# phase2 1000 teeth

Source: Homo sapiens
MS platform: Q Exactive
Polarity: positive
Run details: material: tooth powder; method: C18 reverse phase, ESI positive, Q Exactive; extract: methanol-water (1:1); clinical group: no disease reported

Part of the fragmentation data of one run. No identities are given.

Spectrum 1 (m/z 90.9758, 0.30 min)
79.017:3737
81.033:1100
90.976:10000

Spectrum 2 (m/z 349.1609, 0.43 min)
173.077:2351
199.073:1290
217.084:83
331.150:887
349.161:10000

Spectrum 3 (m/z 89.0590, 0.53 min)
87.003:2817
89.059:10000

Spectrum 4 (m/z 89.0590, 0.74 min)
87.004:2693
89.059:10000

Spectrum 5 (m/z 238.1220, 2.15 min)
120.080:452
164.106:8213
194.095:1881
238.120:10000

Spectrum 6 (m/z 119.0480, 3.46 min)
91.054:10000
119.048:2445

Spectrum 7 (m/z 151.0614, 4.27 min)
106.064:363
109.064:1110
134.059:3682
151.062:10000

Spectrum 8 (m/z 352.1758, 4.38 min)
89.041:2021
113.059:10000
143.069:313
161.062:7075

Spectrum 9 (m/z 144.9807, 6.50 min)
100.111:1018
103.955:1006
121.965:10000
144.981:944

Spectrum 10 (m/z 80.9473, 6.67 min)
79.054:660
80.947:10000

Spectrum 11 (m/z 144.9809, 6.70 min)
100.111:1123
103.955:1013
121.965:10000
144.981:969

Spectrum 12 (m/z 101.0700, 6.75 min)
84.088:248
101.070:10000

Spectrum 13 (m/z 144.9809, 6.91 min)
100.111:1172
103.955:1041
121.965:10000
144.981:966

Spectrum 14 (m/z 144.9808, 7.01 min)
100.111:1288
103.955:1130
121.965:10000
144.981:994

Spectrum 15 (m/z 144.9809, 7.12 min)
100.111:990
103.955:1091
121.965:10000
144.981:1065

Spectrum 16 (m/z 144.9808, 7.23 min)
100.111:971
103.955:1083
121.965:10000
144.981:1008

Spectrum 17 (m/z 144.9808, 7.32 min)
100.111:1074
103.955:992
121.965:10000
144.981:1022

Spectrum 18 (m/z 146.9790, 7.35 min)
105.953:1050
123.963:10000
146.979:1006

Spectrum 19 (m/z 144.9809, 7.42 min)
100.111:1172
103.955:1042
121.965:10000
144.981:980

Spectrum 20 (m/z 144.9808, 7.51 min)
100.111:1160
103.955:1155
121.965:10000
144.981:1085

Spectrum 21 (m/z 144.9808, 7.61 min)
100.111:1075
103.955:981
121.965:10000
144.981:1039

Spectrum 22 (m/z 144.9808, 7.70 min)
100.111:789
103.955:1022
121.965:10000
144.981:1055

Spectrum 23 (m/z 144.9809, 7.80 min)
100.111:623
103.955:1031
121.965:10000
144.981:1011

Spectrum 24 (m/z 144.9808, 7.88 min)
100.111:704
103.955:1068
121.965:10000
144.981:1168

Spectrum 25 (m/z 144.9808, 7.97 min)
100.111:732
103.955:1006
121.965:10000
144.981:1035

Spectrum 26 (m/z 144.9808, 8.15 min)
100.111:1139
103.955:920
121.965:10000
144.981:1166

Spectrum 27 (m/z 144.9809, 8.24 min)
100.111:1137
103.955:883
121.965:10000
144.981:1069

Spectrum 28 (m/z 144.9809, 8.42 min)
100.111:1256
103.955:775
121.965:10000
144.981:1132

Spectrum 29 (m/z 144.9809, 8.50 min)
100.111:1371
103.955:991
121.965:10000
144.981:1049

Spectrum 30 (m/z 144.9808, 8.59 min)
100.111:1324
103.955:1065
121.965:10000
144.981:1175
